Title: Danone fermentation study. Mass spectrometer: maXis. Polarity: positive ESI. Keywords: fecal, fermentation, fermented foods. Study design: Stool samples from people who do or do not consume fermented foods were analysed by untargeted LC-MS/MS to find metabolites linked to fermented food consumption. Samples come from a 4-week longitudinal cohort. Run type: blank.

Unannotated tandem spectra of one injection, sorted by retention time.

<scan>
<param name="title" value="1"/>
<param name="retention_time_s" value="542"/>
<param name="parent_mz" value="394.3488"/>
<m_z>95.0848 101.0669 115.9669 148.9827 149.0209 163.0232 173.1316 226.9641 267.8742 309.1729 328.1618 337.1000 379.3211 394.3500</m_z>
<h>5 7 8 6 6 6 9 7 6 8 7 12 7 100</h>
</scan>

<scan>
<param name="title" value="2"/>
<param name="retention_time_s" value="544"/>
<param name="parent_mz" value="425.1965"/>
<m_z>165.0834 169.0650 195.1266 211.0627 215.1874 281.1330 327.1437 365.1379 365.1979 367.2035 369.1131 395.2345 418.2419 423.2057</m_z>
<h>16 19 19 20 23 29 16 30 100 17 18 19 16 50</h>
</scan>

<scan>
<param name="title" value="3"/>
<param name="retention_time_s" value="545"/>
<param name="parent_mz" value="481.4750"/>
<m_z>225.2311 226.2161 227.2518 243.2416 254.2469 282.2811 283.2872 299.3029 300.3128 315.2960 337.1064 366.1757 479.2964 481.4692</m_z>
<h>18 78 8 24 14 75 14 14 24 8 9 10 13 100</h>
</scan>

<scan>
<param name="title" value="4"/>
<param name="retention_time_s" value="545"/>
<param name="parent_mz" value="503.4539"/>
<m_z>87.0425 98.1034 121.0235 169.0824 184.2010 313.1089 314.2458 410.0546 411.2607 437.3300 457.2792 501.3724 501.4953 503.4591</m_z>
<h>8 7 9 7 9 9 8 8 8 11 28 22 12 100</h>
</scan>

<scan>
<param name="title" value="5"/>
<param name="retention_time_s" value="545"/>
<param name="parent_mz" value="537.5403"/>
<m_z>101.0760 261.1088 281.2977 282.2809 283.2880 284.2862 284.3309 299.3045 300.3093 520.4807 534.3673 535.3508 535.4922 537.5351</m_z>
<h>8 7 14 100 28 13 10 16 6 7 6 7 7 52</h>
</scan>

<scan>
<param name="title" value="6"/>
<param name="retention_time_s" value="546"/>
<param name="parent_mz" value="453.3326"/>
<m_z>89.0615 111.0766 111.1295 168.1422 187.0372 199.0023 205.0416 228.2315 285.8115 330.3749 365.1849 394.0225 412.0070 453.3329</m_z>
<h>23 22 24 24 100 20 18 24 18 17 24 28 21 97</h>
</scan>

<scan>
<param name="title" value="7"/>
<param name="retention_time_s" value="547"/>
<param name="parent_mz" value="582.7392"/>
<m_z>81.0304 117.0911 175.1360 186.1257 215.1477 233.1737 283.2821 296.2622 308.2947 309.3254 310.3095 564.5442 579.5521 580.5511</m_z>
<h>42 70 28 100 51 36 31 29 29 29 69 40 54 42</h>
</scan>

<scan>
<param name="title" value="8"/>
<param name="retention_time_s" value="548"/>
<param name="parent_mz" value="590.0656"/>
<m_z>81.0306 117.0929 186.1236 215.1460 310.3144 327.3345 587.4422 587.5494 588.3843 588.5521 590.0670</m_z>
<h>2 1 3 2 2 1 1 100 2 49 17</h>
</scan>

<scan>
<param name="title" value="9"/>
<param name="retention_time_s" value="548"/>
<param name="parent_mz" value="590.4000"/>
<m_z>117.0876 175.1342 186.1235 215.1475 244.1672 267.1772 310.3116 327.3356 587.4257 587.5494 588.3817 588.4691 588.5526 590.4019</m_z>
<h>2 1 4 1 1 1 3 1 2 100 2 2 47 25</h>
</scan>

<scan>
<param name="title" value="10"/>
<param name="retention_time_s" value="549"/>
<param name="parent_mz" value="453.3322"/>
<m_z>97.0997 101.0661 127.0181 155.0751 170.1533 184.1259 187.0368 188.0435 270.3118 275.2794 419.2494 435.3894 451.2072 453.3344</m_z>
<h>10 9 12 9 13 9 98 9 8 8 9 9 11 100</h>
</scan>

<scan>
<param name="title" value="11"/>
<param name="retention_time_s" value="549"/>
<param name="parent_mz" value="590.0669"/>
<m_z>81.0312 99.0804 117.0895 157.1033 175.1360 186.1267 247.8315 310.3102 467.3078 587.4876 587.5503 588.3943 588.5520 590.0648</m_z>
<h>2 1 2 1 3 3 1 3 1 6 100 2 49 25</h>
</scan>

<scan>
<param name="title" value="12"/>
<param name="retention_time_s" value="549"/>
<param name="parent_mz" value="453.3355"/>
<m_z>187.0392 188.0398 228.2681 254.2794 267.2306 269.1016 270.3164 284.8223 326.2467 333.1554 333.2039 388.7019 451.2100 453.3382</m_z>
<h>100 13 7 8 8 8 9 7 7 7 7 8 10 95</h>
</scan>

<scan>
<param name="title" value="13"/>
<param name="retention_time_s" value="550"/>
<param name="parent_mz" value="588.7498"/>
<m_z>81.0310 117.0924 118.0934 157.1229 169.1971 175.1344 204.1755 215.1456 220.2166 247.8371 302.2075 310.3118 447.2926 530.3491</m_z>
<h>61 73 36 57 42 69 37 45 39 49 35 100 54 43</h>
</scan>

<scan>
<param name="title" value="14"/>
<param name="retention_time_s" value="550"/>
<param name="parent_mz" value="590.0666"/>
<m_z>115.0748 117.0899 175.1344 215.1454 244.1649 291.2101 310.3112 545.3666 587.3543 587.4387 587.5486 588.3930 588.5531 590.0681</m_z>
<h>2 2 1 2 2 1 3 1 1 2 100 3 51 28</h>
</scan>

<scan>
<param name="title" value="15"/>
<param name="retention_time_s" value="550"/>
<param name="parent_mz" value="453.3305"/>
<m_z>101.0583 187.0365 205.0461 218.1130 232.1671 242.1494 244.1622 315.1573 401.6599 419.8400 437.3282 440.3972 451.3780 453.3337</m_z>
<h>9 61 12 10 9 9 8 8 8 8 8 10 19 100</h>
</scan>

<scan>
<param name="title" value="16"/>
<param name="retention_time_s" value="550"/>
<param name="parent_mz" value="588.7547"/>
<m_z>81.0294 117.0881 175.1322 186.1266 215.1440 244.1679 247.8328 302.2043 310.3093 322.7173 438.3027 438.7899 447.3049 574.9685</m_z>
<h>97 69 62 85 68 100 56 60 44 38 35 50 41 34</h>
</scan>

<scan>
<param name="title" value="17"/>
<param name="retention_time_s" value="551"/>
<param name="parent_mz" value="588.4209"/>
<m_z>81.0296 93.1045 159.0749 186.1233 228.8193 293.2040 310.3153 316.3117 316.9340 318.2409 333.2470 371.2428 505.3327 563.3734</m_z>
<h>67 47 49 100 59 41 54 48 59 73 47 47 45 45</h>
</scan>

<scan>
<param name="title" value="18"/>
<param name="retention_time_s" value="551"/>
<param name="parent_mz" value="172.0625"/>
<m_z>113.0204 116.0709 125.0695 130.0610 131.0782 148.9258</m_z>
<h>2 2 3 100 3 2</h>
</scan>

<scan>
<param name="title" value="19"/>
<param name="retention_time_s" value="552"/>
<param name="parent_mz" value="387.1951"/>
<m_z>129.0526 140.0538 205.1931 221.0718 222.0561 225.8728 283.1495 333.2809 339.3557 342.2023 344.2324 385.1937 385.2624 385.2943</m_z>
<h>14 14 19 16 21 21 15 16 19 24 15 42 100 79</h>
</scan>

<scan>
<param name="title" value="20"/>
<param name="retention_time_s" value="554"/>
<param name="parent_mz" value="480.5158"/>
<m_z>166.1006 171.0419 184.8938 189.1105 192.1184 199.0359 207.1224 217.0317 256.2697 261.0855 310.2956 312.9825 477.8022 480.5168</m_z>
<h>6 6 5 6 7 6 6 6 12 6 6 6 6 100</h>
</scan>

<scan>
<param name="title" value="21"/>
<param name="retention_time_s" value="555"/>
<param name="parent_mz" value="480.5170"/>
<m_z>96.9349 111.0798 172.9573 206.9972 226.2156 228.2365 282.2806 284.2939 337.1263 452.3688 476.1304 477.3477 477.4767 480.5154</m_z>
<h>6 5 6 5 9 7 7 10 8 6 7 6 7 100</h>
</scan>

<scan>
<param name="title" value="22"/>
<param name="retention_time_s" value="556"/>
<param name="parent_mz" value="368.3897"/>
<m_z>127.1097 130.1422 130.1604 147.0752 156.9019 271.1724 285.2955 312.3251 348.2803 364.0267 366.1365 366.3564 366.4326 368.3884</m_z>
<h>3 4 5 6 5 3 3 7 3 3 100 3 6 44</h>
</scan>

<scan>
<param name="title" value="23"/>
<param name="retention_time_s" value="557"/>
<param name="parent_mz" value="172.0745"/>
<m_z>103.9845 130.0618 131.0595</m_z>
<h>3 100 2</h>
</scan>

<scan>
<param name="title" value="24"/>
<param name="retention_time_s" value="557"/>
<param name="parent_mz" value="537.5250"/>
<m_z>87.0427 197.1113 254.2453 281.2945 282.2791 283.2814 284.3015 285.2999 299.3098 300.3112 310.2977 365.1677 534.5694 535.5563</m_z>
<h>9 5 6 25 100 17 7 5 17 8 5 5 5 5</h>
</scan>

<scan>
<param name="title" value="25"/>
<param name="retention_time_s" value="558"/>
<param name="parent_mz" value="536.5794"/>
<m_z>161.1123 186.1323 254.2530 281.2950 282.2806 283.2820 284.2814 284.3098 299.3067 300.3099 310.3229 533.3587 533.5464 536.5773</m_z>
<h>3 3 4 19 100 30 3 4 21 10 5 5 4 65</h>
</scan>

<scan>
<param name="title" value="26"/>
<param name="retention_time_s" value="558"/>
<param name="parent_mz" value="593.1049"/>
<m_z>117.0907 186.1238 233.1725 310.3101 311.3084 327.3384 337.1069 425.2378 590.0660 590.3540 590.4017 590.7365 591.4070 591.5131</m_z>
<h>59 24 21 100 29 39 25 19 67 27 28 34 23 16</h>
</scan>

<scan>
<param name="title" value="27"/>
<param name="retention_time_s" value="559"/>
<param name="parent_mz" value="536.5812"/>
<m_z>225.0408 254.2442 281.2981 282.2803 283.2858 284.2819 285.3456 299.3048 489.7993 502.7744 534.3728 534.5624 534.6115 536.5765</m_z>
<h>3 3 19 100 15 3 3 12 3 3 4 3 5 65</h>
</scan>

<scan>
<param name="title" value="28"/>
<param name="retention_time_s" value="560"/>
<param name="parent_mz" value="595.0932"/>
<m_z>115.0733 117.0902 135.1184 176.1350 215.1462 233.1769 244.1704 273.1862 309.3264 310.3113 327.3359 338.3438 349.2701 593.5118</m_z>
<h>13 47 15 12 29 17 18 15 24 100 64 14 15 27</h>
</scan>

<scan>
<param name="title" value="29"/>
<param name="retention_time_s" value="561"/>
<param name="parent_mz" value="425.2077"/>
<m_z>83.0112 123.1162 133.0869 157.1080 162.8881 162.9823 172.1194 242.2903 281.1293 333.1006 377.2226 380.3191 423.1984 423.3340</m_z>
<h>81 70 100 70 68 100 95 89 92 78 84 76 92 100</h>
</scan>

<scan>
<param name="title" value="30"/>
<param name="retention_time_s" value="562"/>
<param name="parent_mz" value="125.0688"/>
<m_z>83.0619 84.0440 116.9715 125.0707</m_z>
<h>20 15 7 100</h>
</scan>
